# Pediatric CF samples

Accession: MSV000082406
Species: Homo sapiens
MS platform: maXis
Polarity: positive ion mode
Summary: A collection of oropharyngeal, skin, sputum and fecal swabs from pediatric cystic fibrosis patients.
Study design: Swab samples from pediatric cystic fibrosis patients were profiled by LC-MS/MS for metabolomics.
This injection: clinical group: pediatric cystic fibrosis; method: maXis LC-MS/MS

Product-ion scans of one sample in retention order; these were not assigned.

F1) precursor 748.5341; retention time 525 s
[184.0730(397)|217.1012(127)|229.2128(111)|279.0596(79)|371.2148(106)|386.2803(81)|435.2123(113)|523.3901(84)|561.4698(79)|731.4949(307)|732.5057(139)|745.4032(95)|745.5021(999)|746.5102(538)]

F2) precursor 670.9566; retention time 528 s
[117.0911(384)|118.0939(134)|175.1316(567)|186.1243(234)|233.1735(410)|325.1965(226)|365.1328(256)|371.2384(148)|389.2505(435)|447.2936(225)|487.3160(151)|505.3302(205)|668.4700(138)|670.9559(999)]

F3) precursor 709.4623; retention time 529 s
[184.0736(207)|189.1116(38)|323.0873(90)|357.2624(99)|358.2632(58)|365.1350(515)|366.1344(99)|401.2866(82)|437.2229(46)|446.3142(57)|487.3432(47)|566.5461(90)|707.4879(78)|709.4626(999)]

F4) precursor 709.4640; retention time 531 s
[184.0722(106)|227.1367(67)|279.0640(42)|323.0845(82)|357.2583(120)|358.2541(32)|365.1346(510)|366.1395(86)|401.2921(84)|521.4675(32)|706.3868(38)|707.4589(53)|707.4899(52)|709.4606(999)]

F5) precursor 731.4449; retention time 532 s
[184.0723(104)|209.1193(26)|227.1328(29)|277.0724(22)|289.1026(19)|311.2917(20)|337.1075(36)|340.3008(26)|365.1312(32)|434.7809(19)|554.4296(19)|729.4087(20)|729.4620(52)|731.4411(999)]

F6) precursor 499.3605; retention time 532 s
[97.1064(53)|135.1194(31)|142.1045(42)|163.1021(40)|167.0828(69)|176.1191(31)|189.1304(36)|191.0986(34)|199.1103(34)|245.1495(38)|261.1137(49)|291.1228(41)|497.3642(175)|499.3616(999)]

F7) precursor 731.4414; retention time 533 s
[184.0720(153)|251.0417(20)|260.2278(21)|271.0793(29)|275.1646(21)|297.2779(32)|301.2007(18)|339.2907(25)|615.4089(21)|687.4412(22)|728.4385(20)|729.3643(30)|729.4559(53)|731.4415(999)]

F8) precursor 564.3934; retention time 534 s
[124.0524(62)|149.0911(64)|165.0873(264)|207.0979(221)|207.1339(999)|208.1367(53)|249.1460(93)|251.1246(258)|252.1255(79)|266.1505(43)|267.1579(135)|309.2774(211)|325.1995(44)|365.2569(41)]

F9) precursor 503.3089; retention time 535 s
[111.0774(141)|175.0948(121)|177.0258(144)|186.9744(200)|213.1137(282)|243.0366(334)|271.1066(288)|299.1001(161)|317.1068(112)|373.1777(461)|374.1746(118)|429.2370(598)|430.2380(150)|503.3109(999)]

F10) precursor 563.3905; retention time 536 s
[165.0873(93)|207.0977(131)|207.1345(641)|208.1375(78)|249.1457(56)|251.1232(155)|267.1546(127)|309.2770(999)|310.2794(245)|563.3862(45)]

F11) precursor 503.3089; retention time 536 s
[135.1156(144)|149.1327(140)|175.0960(142)|177.0277(185)|213.1075(228)|243.0381(450)|271.1083(201)|299.1026(140)|309.2735(152)|355.1674(140)|373.1774(353)|374.1677(177)|429.2331(706)|503.3080(999)]

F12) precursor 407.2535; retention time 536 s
[83.0111(85)|118.9877(73)|125.0946(72)|136.9980(999)|163.1472(68)|164.9949(575)|167.0165(78)|183.0011(175)|195.1171(67)|221.0501(99)|224.1179(77)|228.1565(69)|283.2590(152)|310.1282(68)]

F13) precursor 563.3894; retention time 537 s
[165.0876(78)|207.1018(114)|207.1342(547)|208.1380(86)|249.1427(60)|251.1246(183)|267.1529(65)|309.2766(999)|310.2817(294)]

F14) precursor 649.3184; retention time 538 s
[133.0857(69)|267.0069(87)|309.2761(458)|313.0184(97)|314.0221(46)|337.1032(999)|338.0998(117)|341.0843(33)|443.1366(34)|593.2482(42)|594.2567(35)|595.2692(59)|647.4083(46)|649.3158(174)]

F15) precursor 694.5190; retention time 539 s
[117.0902(999)|133.0866(158)|175.1325(888)|186.1233(223)|233.1749(539)|309.2795(509)|349.2613(166)|407.3007(168)|550.5134(347)|551.5079(168)|552.5367(232)|553.5236(189)|679.4988(148)|691.3586(250)]

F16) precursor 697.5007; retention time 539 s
[115.0735(327)|117.0920(747)|175.1308(999)|233.1748(955)|291.2209(509)|309.2714(431)|349.0562(390)|367.0677(611)|389.2485(418)|423.1302(564)|447.2844(450)|479.1966(451)|553.2579(429)|695.4023(327)]

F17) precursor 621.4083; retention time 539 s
[221.0114(226)|239.0161(141)|267.0878(193)|285.0283(257)|313.2349(161)|323.0825(138)|323.1472(180)|337.0996(126)|357.2564(241)|411.3633(124)|567.2701(249)|618.4366(225)|619.4318(148)|621.4088(999)]

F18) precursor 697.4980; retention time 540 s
[117.0896(999)|157.1188(374)|175.1304(779)|186.1231(436)|233.1714(585)|291.2163(334)|309.2776(264)|349.0523(398)|367.0642(653)|423.1290(534)|447.2929(364)|479.1872(357)|505.3416(238)|553.2640(330)]

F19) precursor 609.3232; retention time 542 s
[167.1007(99)|309.2775(999)|310.2756(110)|327.2245(641)|395.3644(278)|407.2083(128)|413.3773(143)|423.2007(130)|479.2593(380)|480.2521(99)|497.1947(176)|507.2531(255)|553.2586(312)|609.3227(996)]

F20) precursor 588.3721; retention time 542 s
[165.0159(74)|190.9975(178)|209.0073(500)|210.0090(42)|227.0149(45)|237.0012(999)|238.0044(70)|255.0125(523)|256.0142(50)|311.0775(83)]

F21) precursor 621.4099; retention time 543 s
[146.9775(109)|169.1198(110)|184.0722(248)|269.2055(89)|289.0479(78)|313.2342(360)|323.0881(81)|337.1032(631)|338.1067(181)|357.2619(333)|375.1887(119)|393.2023(200)|619.4535(300)|621.4120(999)]

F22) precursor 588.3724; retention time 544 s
[165.0156(53)|190.9962(248)|209.0062(538)|210.0084(74)|227.0155(35)|237.0028(999)|238.0061(108)|255.0122(519)|305.2382(44)|311.0761(101)|537.2623(31)]

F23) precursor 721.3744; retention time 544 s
[123.1156(56)|154.0848(57)|184.0733(104)|361.2702(57)|439.3366(61)|541.4703(56)|577.5135(64)|578.5439(63)|621.3298(62)|647.2880(56)|665.3118(90)|719.3882(56)|719.4811(77)|721.3778(999)]

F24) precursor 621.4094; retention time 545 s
[184.0717(168)|239.0223(121)|259.0333(82)|267.0847(160)|295.0797(114)|313.2322(227)|337.1045(353)|338.1073(140)|351.1412(87)|357.2609(316)|393.1983(146)|521.2778(101)|619.4520(160)|621.4091(999)]

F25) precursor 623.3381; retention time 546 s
[251.1231(66)|313.2372(221)|337.0994(72)|338.1035(61)|357.2602(139)|359.2621(64)|393.1988(123)|395.2044(79)|521.2719(67)|567.2811(134)|568.2694(93)|621.3354(101)|621.4081(877)|623.3372(999)]

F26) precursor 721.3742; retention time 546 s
[184.0709(256)|199.1225(72)|337.1038(141)|365.1249(125)|405.2560(82)|459.3353(74)|542.4933(71)|666.3220(76)|701.4980(82)|717.4448(72)|718.4930(99)|719.3854(126)|719.4839(94)|721.3751(999)]

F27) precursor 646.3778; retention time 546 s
[161.1337(115)|239.0164(173)|248.9982(198)|264.9925(133)|267.0086(285)|268.0155(126)|283.0091(150)|313.0138(233)|337.1047(138)|365.1383(159)|643.3905(999)|643.4659(374)|644.3856(544)|644.4847(239)]

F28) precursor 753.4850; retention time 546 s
[149.0627(103)|159.1138(108)|177.1165(151)|184.0713(278)|293.2121(99)|337.1078(247)|365.1292(146)|401.2885(211)|421.3429(146)|491.3217(104)|750.4842(101)|751.4094(102)|751.5273(171)|753.4838(999)]

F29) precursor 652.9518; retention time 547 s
[87.0426(148)|159.1408(81)|175.1336(48)|203.1268(98)|228.1344(47)|261.1652(64)|309.2819(67)|337.1028(999)|338.1028(321)|465.3791(47)|649.3174(136)|650.4802(48)|651.3333(215)|651.4191(95)]

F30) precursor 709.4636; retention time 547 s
[184.0716(129)|317.0020(95)|357.2601(97)|365.1355(408)|366.1347(123)|401.2886(85)|447.1317(110)|528.4203(84)|566.5466(99)|651.3264(152)|706.3791(203)|707.4001(766)|707.4944(146)|709.4598(999)]
